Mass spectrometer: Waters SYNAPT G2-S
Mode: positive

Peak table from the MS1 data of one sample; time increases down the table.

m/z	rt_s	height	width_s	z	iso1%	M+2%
125.964	580	1.6e2	21	-	-	-
156.885	580	1.5e2	12	-	-	-
175.142	583	6.0e2	13	-	-	-
193.153	583	6.0e2	14	-	-	-
257.133	583	4.6e2	26	-	-	-
165.984	583	3.9e2	17	-	-	-
163.032	583	2.7e2	13	-	-	-
352.194	583	2.1e2	19	-	-	-
149.014	583	1.8e2	21	-	-	-
99.505	585	6.5e2	14	-	-	-
211.126	585	4.2e2	14	-	-	-
174.121	585	3.9e2	12	-	-	-
183.108	585	3.8e2	19	-	-	-
266.148	585	3.7e2	14	-	-	-
119.079	585	3.5e2	23	-	-	-
235.166	585	3.3e2	23	-	-	-
268.187	585	3.1e2	9	-	-	-
175.106	585	2.8e2	21	-	-	-
249.145	585	2.4e2	26	-	-	-
163.105	587	3.7e2	16	-	-	-
309.204	587	3.3e2	21	-	-	-
87.997	587	2.8e2	32	-	-	-
263.159	587	2.7e2	19	-	-	-
507.268	587	2.3e2	14	-	-	-
185.110	587	2.2e2	19	-	-	-
124.080	589	5.4e2	14	-	-	-
135.110	589	3.7e2	9	-	-	-
271.149	589	3.1e2	26	-	-	-
195.907	589	3.1e2	7	-	-	-
107.078	589	3.0e2	23	-	-	-
95.078	589	2.9e2	15	-	-	-
267.154	589	2.8e2	21	-	-	-
170.089	589	2.6e2	10	-	-	-
121.094	589	2.2e2	18	-	-	-
181.153	589	2.1e2	17	-	-	-
218.105	589	2.1e2	19	-	-	-
397.164	590	4.4e2	14	-	-	-
413.269	590	3.6e2	26	-	-	-
133.057	590	3.5e2	18	-	-	-
105.062	590	3.2e2	18	-	-	-
100.503	590	2.5e2	23	-	-	-
195.117	590	1.6e2	9	-	-	-
229.064	590	1.5e2	10	-	-	-
269.098	592	6.0e2	24	-	-	-
251.123	592	3.4e2	32	-	-	-
209.111	592	3.3e2	10	-	-	-
177.085	592	3.1e2	10	-	-	-
101.053	592	2.9e2	17	-	-	-
101.957	592	2.8e2	34	-	-	-
351.255	592	2.7e2	19	-	-	-
311.166	592	2.3e2	12	-	-	-
101.943	592	1.8e2	18	-	-	-
213.105	596	3.4e2	28	-	-	-
357.172	596	3.4e2	14	-	-	-
236.165	596	3.3e2	21	-	-	-
344.455	600	4.1e2	15	-	-	-
109.094	602	5.9e2	25	-	-	-
345.132	604	4.6e2	13	-	-	-
105.062	609	3.2e2	28	-	-	-
163.070	609	2.6e2	18	-	-	-
347.293	611	4.2e2	11	-	-	-
140.989	611	3.0e2	25	-	-	-
125.979	612	3.9e2	26	-	-	-
140.990	612	3.2e2	26	-	-	-
275.161	612	3.2e2	20	-	-	-
179.059	612	2.9e2	26	-	-	-
145.094	612	2.4e2	21	-	-	-
556.455	612	2.2e2	16	-	-	-
250.175	614	6.5e2	20	-	-	-
194.112	614	5.5e2	18	-	-	-
295.191	614	5.2e2	26	-	-	-
130.960	614	3.9e2	23	-	-	-
437.269	614	2.9e2	10	-	-	-
265.175	614	2.9e2	28	-	-	-
243.135	614	2.8e2	10	-	-	-
157.076	616	5.3e2	22	-	-	-
277.177	616	4.5e2	25	-	-	-
183.108	616	4.5e2	13	-	-	-
102.947	616	3.6e2	32	-	-	-
109.962	616	3.6e2	25	-	-	-
159.111	616	3.3e2	16	-	-	-
174.143	616	3.2e2	26	-	-	-
197.123	616	2.8e2	23	-	-	-
119.078	616	2.8e2	21	-	-	-
344.258	616	2.7e2	7	-	-	-
195.906	616	2.5e2	21	-	-	-
199.176	616	2.4e2	26	-	-	-
205.116	616	2.1e2	21	-	-	-
137.957	618	6.6e2	64	-	-	-
161.090	618	4.7e2	38	-	-	-
318.252	618	3.3e2	13	-	-	-
100.503	618	3.2e2	26	-	-	-
381.180	618	3.0e2	18	-	-	-
107.078	618	2.8e2	13	-	-	-
158.089	618	2.7e2	28	-	-	-
121.094	618	2.5e2	23	-	-	-
193.118	618	2.4e2	25	-	-	-
203.103	618	2.2e2	12	-	-	-
271.261	621	6.3e2	27	-	-	-
267.154	621	6.0e2	13	-	-	-
213.142	621	4.5e2	28	-	-	-
321.205	621	4.4e2	7	-	-	-
140.984	621	4.1e2	23	-	-	-
225.144	621	3.0e2	11	-	-	-
175.106	621	2.2e2	25	-	-	-
145.948	621	1.9e2	14	-	-	-
91.022	621	1.5e2	11	-	-	-
357.167	623	5.0e2	13	-	-	-
243.081	623	4.7e2	18	-	-	-
78.992	623	4.2e2	11	-	-	-
170.090	623	3.7e2	26	-	-	-
165.984	623	3.5e2	18	-	-	-
352.257	623	3.2e2	18	-	-	-
105.027	623	3.0e2	14	-	-	-
315.179	623	2.7e2	14	-	-	-
268.260	623	2.5e2	13	-	-	-
309.207	623	2.3e2	16	-	-	-
230.138	623	2.2e2	21	-	-	-
199.144	623	2.1e2	28	-	-	-
93.966	623	2.1e2	20	-	-	-
161.126	623	1.9e2	20	-	-	-
764.369	625	3.6e2	7	-	-	-
193.154	625	3.3e2	27	-	-	-
143.975	625	2.9e2	32	-	-	-
171.113	625	2.8e2	25	-	-	-
263.233	625	2.2e2	12	-	-	-
130.059	625	2.1e2	20	-	-	-
383.211	625	1.9e2	22	-	-	-
289.175	627	6.7e2	6	-	-	-
413.269	627	5.4e2	18	-	-	-
317.135	627	4.5e2	8	-	-	-
177.121	627	4.0e2	28	-	-	-
354.197	627	3.9e2	23	-	-	-
165.986	627	3.7e2	11	-	-	-
179.100	627	3.3e2	18	-	-	-
305.149	627	3.0e2	15	-	-	-
311.222	627	2.7e2	18	-	-	-
151.104	627	2.6e2	14	-	-	-
367.209	627	2.5e2	10	-	-	-
323.182	627	1.8e2	21	-	-	-
111.961	627	1.8e2	28	-	-	-
123.073	627	1.7e2	22	-	-	-
345.206	629	4.6e2	11	-	-	-
230.886	629	3.8e2	28	-	-	-
191.101	629	3.0e2	20	-	-	-
92.959	629	2.7e2	23	-	-	-
163.141	629	2.7e2	25	-	-	-
158.147	629	2.0e2	14	-	-	-
140.061	629	1.3e2	10	-	-	-
413.141	630	4.1e2	25	-	-	-
307.131	630	3.8e2	14	-	-	-
133.094	630	3.5e2	28	-	-	-
253.175	630	2.2e2	18	-	-	-
137.090	630	1.9e2	12	-	-	-
149.126	630	1.7e2	21	-	-	-
645.920	634	5.2e2	7	-	-	-
213.105	634	4.5e2	9	-	-	-
175.142	634	4.1e2	28	-	-	-
339.345	634	3.4e2	58	-	-	-
623.402	636	5.7e2	15	-	-	-
503.264	638	6.7e2	13	-	-	-
95.078	638	3.8e2	35	-	-	-
494.226	640	3.7e2	8	-	-	-
517.244	640	3.6e2	8	-	-	-
125.957	640	2.3e2	23	-	-	-
412.271	642	3.4e2	25	-	-	-
295.190	647	4.4e2	11	-	-	-
282.277	647	3.2e2	11	-	-	-
199.143	647	2.2e2	15	-	-	-
124.949	647	1.8e2	19	-	-	-
260.182	649	6.2e2	15	-	-	-
179.058	649	4.1e2	15	-	-	-
231.135	649	3.5e2	15	-	-	-
329.209	649	3.2e2	8	-	-	-
101.957	649	2.9e2	28	-	-	-
98.978	649	2.4e2	19	-	-	-
219.168	651	5.9e2	11	-	-	-
125.979	651	3.5e2	24	-	-	-
257.095	651	3.0e2	19	-	-	-
147.110	651	2.5e2	28	-	-	-
235.165	653	6.6e2	33	-	-	-
173.074	653	4.9e2	24	-	-	-
209.147	653	4.2e2	43	-	-	-
265.177	653	4.0e2	19	-	-	-
785.304	653	3.9e2	15	-	-	-
219.173	653	3.1e2	24	-	-	-
91.497	653	3.0e2	19	-	-	-
395.174	653	2.4e2	19	-	-	-
411.145	653	2.3e2	15	-	-	-
156.035	653	2.1e2	17	-	-	-
523.205	655	6.4e2	15	-	-	-
301.178	655	5.8e2	19	-	-	-
250.176	655	5.8e2	13	-	-	-
149.126	655	5.6e2	11	-	-	-
153.121	655	5.0e2	15	-	-	-
194.112	655	4.9e2	40	-	-	-
121.095	655	4.8e2	15	-	-	-
177.121	655	3.8e2	38	-	-	-
193.097	655	3.6e2	17	-	-	-
163.035	655	3.5e2	11	-	-	-
183.108	655	3.3e2	17	-	-	-
135.074	655	3.1e2	20	-	-	-
259.165	655	3.1e2	19	-	-	-
140.984	655	3.0e2	19	-	-	-
92.959	655	2.7e2	9	-	-	-
145.948	655	2.7e2	24	-	-	-
167.981	655	2.5e2	22	-	-	-
230.244	655	2.2e2	17	-	-	-
235.203	655	2.1e2	11	-	-	-
233.072	655	1.6e2	15	-	-	-
365.207	658	5.7e2	17	-	-	-
309.148	658	5.2e2	9	-	-	-
291.193	658	4.2e2	19	-	-	-
358.173	658	3.6e2	17	-	-	-
281.208	658	3.4e2	15	-	-	-
372.290	658	3.3e2	20	-	-	-
197.124	658	1.9e2	21	-	-	-
423.202	658	1.6e2	13	-	-	-
157.077	660	4.0e2	15	-	-	-
283.224	660	3.6e2	15	-	-	-
78.992	660	3.0e2	26	-	-	-
289.176	660	2.6e2	22	-	-	-
448.261	660	2.3e2	9	-	-	-
225.907	660	1.9e2	13	-	-	-
243.134	660	1.8e2	20	-	-	-
576.317	662	5.4e2	11	-	-	-
399.362	662	4.4e2	11	-	-	-
207.169	662	3.1e2	24	-	-	-
174.144	662	2.8e2	8	-	-	-
245.149	662	2.4e2	34	-	-	-
184.879	664	4.8e2	117	-	-	-
281.100	664	3.8e2	24	-	-	-
257.134	664	3.4e2	15	-	-	-
232.886	664	2.9e2	24	-	-	-
163.142	664	2.9e2	21	-	-	-
181.102	664	1.9e2	38	-	-	-
413.142	666	5.4e2	19	-	-	-
398.167	666	3.8e2	20	-	-	-
127.972	666	3.3e2	66	-	-	-
453.220	666	3.3e2	15	-	-	-
295.223	666	3.0e2	15	-	-	-
279.191	666	2.9e2	25	-	-	-
311.184	666	2.8e2	24	-	-	-
231.170	666	2.6e2	13	-	-	-
133.079	666	2.5e2	15	-	-	-
237.182	668	4.4e2	36	-	-	-
113.052	668	4.0e2	19	-	-	-
257.150	668	3.8e2	13	-	-	-
138.965	668	3.2e2	45	-	-	-
115.973	668	2.3e2	43	-	-	-
271.166	672	5.7e2	27	-	-	-
209.150	672	4.8e2	19	-	-	-
116.967	672	2.8e2	17	-	-	-
729.328	672	2.6e2	25	-	-	-
199.175	672	2.5e2	19	-	-	-
230.886	672	2.5e2	44	-	-	-
210.946	674	6.2e2	6	-	-	-
600.208	674	2.5e2	8	-	-	-
177.158	678	2.9e2	57	-	-	-
211.106	680	6.8e2	9	-	-	-
436.350	680	5.9e2	19	-	-	-
175.142	680	4.4e2	21	-	-	-
183.107	680	2.2e2	9	-	-	-
140.983	682	2.9e2	25	-	-	-
133.094	685	4.4e2	34	-	-	-
213.884	685	3.9e2	138	-	-	-
395.215	685	3.8e2	19	-	-	-
378.095	687	6.5e2	9	-	-	-
255.189	687	6.4e2	9	-	-	-
158.089	687	2.6e2	15	-	-	-
111.961	687	2.5e2	23	-	-	-
465.248	689	4.9e2	24	-	-	-
427.287	689	4.8e2	24	-	-	-
818.400	689	4.7e2	17	-	-	-
321.205	689	2.7e2	11	-	-	-
211.165	691	5.7e2	21	-	-	-
451.185	691	4.5e2	11	-	-	-
146.974	691	3.9e2	38	-	-	-
247.165	691	3.6e2	21	-	-	-
248.860	691	3.4e2	21	-	-	-
251.088	691	3.4e2	26	-	-	-
125.957	691	3.2e2	24	-	-	-
250.857	691	2.8e2	19	-	-	-
261.105	691	2.8e2	34	-	-	-
174.121	691	2.2e2	13	-	-	-
236.164	693	4.8e2	52	-	-	-
291.193	693	4.8e2	15	-	-	-
413.272	693	4.8e2	30	-	-	-
307.227	693	4.3e2	17	-	-	-
163.143	693	3.7e2	36	-	-	-
507.231	693	3.6e2	36	-	-	-
289.216	693	3.5e2	53	-	-	-
523.204	693	3.4e2	21	-	-	-
340.163	693	3.0e2	23	-	-	-
383.242	693	3.0e2	17	-	-	-
819.388	693	2.9e2	40	-	-	-
343.226	693	2.3e2	28	-	-	-
285.183	696	4.7e2	40	-	-	-
132.049	696	4.2e2	13	-	-	-
197.123	696	3.8e2	28	-	-	-
142.979	696	2.7e2	13	-	-	-
125.964	696	1.8e2	21	-	-	-
237.181	698	6.0e2	15	-	-	-
245.877	698	5.4e2	42	-	-	-
187.143	698	4.1e2	13	-	-	-
279.232	698	3.8e2	21	-	-	-
78.992	698	3.3e2	23	-	-	-
752.609	698	3.2e2	28	-	-	-
621.340	698	3.1e2	23	-	-	-
213.106	698	3.0e2	32	-	-	-
432.889	698	2.1e2	15	-	-	-
449.268	700	6.6e2	11	-	-	-
179.101	700	5.0e2	17	-	-	-
209.093	700	4.6e2	30	-	-	-
425.293	700	4.4e2	21	-	-	-
218.150	700	4.3e2	45	-	-	-
167.013	700	4.1e2	24	-	-	-
441.267	700	4.1e2	19	-	-	-
193.155	700	3.3e2	40	-	-	-
147.110	700	2.7e2	13	-	-	-
356.301	700	2.3e2	17	-	-	-
244.879	700	2.3e2	17	-	-	-
128.055	700	1.8e2	15	-	-	-
253.213	702	6.3e2	11	-	-	-
163.032	702	4.3e2	13	-	-	-
372.349	702	3.9e2	17	-	-	-
173.127	702	3.4e2	26	-	-	-
253.104	702	3.1e2	30	-	-	-
123.110	702	2.4e2	34	-	-	-
312.327	704	4.8e2	24	-	-	-
119.078	704	4.0e2	60	-	-	-
205.191	704	3.5e2	13	-	-	-
175.106	704	3.4e2	28	-	-	-
265.176	704	3.2e2	21	-	-	-
172.128	704	2.5e2	40	-	-	-
311.198	706	6.7e2	19	-	-	-
149.126	706	3.8e2	34	-	-	-
235.202	706	3.8e2	24	-	-	-
107.078	706	2.3e2	34	-	-	-
423.277	709	6.6e2	11	-	-	-
199.175	709	4.5e2	26	-	-	-
339.160	711	6.6e2	48	-	-	-
788.509	711	6.3e2	11	-	-	-
140.988	711	5.7e2	59	-	-	-
341.268	711	5.0e2	13	-	-	-
372.191	711	4.4e2	21	-	-	-
451.288	711	3.5e2	15	-	-	-
91.497	711	2.8e2	38	-	-	-
471.295	711	1.8e2	21	-	-	-
252.856	713	3.0e2	21	-	-	-
85.020	713	2.5e2	13	-	-	-
310.310	715	6.8e2	21	-	-	-
335.220	715	6.4e2	17	-	-	-
195.024	715	5.2e2	19	-	-	-
395.243	715	4.1e2	13	-	-	-
237.071	715	3.0e2	26	-	-	-
282.277	717	6.2e2	21	-	-	-
341.196	717	4.3e2	40	-	-	-
165.158	717	2.5e2	32	-	-	-
96.964	717	2.2e2	36	-	-	-
411.146	717	2.1e2	47	-	-	-
263.235	719	4.2e2	19	-	-	-
138.964	719	3.6e2	25	-	-	-
250.860	719	3.5e2	47	-	-	-
167.981	719	2.9e2	11	-	-	-
137.100	723	4.4e2	9	-	-	-
77.031	723	3.4e2	28	-	-	-
81.062	723	3.2e2	21	-	-	-
191.173	723	2.7e2	11	-	-	-
165.085	725	5.7e2	6	-	-	-
137.957	725	3.5e2	23	-	-	-
123.110	725	3.4e2	45	-	-	-
145.948	725	3.2e2	40	-	-	-
149.052	725	2.2e2	17	-	-	-
135.073	727	4.1e2	34	-	-	-
301.074	727	3.9e2	49	-	-	-
363.247	727	3.8e2	19	-	-	-
121.094	727	3.1e2	38	-	-	-
580.334	727	2.6e2	19	-	-	-
399.328	727	2.5e2	10	-	-	-
154.127	727	2.4e2	21	-	-	-
209.185	729	5.3e2	70	-	-	-
574.313	729	4.6e2	11	-	-	-
146.975	729	3.4e2	15	-	-	-
107.078	729	2.7e2	36	-	-	-
605.363	729	2.4e2	13	-	-	-
235.201	731	4.9e2	15	-	-	-
140.985	731	4.9e2	34	-	-	-
819.397	731	2.3e2	25	-	-	-
237.219	733	4.3e2	19	-	-	-
508.394	733	4.0e2	19	-	-	-
312.325	733	3.2e2	13	-	-	-
271.203	733	2.7e2	13	-	-	-
161.076	733	2.5e2	11	-	-	-
233.074	736	3.6e2	64	-	-	-
255.169	736	3.5e2	25	-	-	-
677.499	736	2.6e2	11	-	-	-
467.235	738	6.4e2	45	-	-	-
113.053	738	3.1e2	23	-	-	-
458.302	738	2.5e2	15	-	-	-
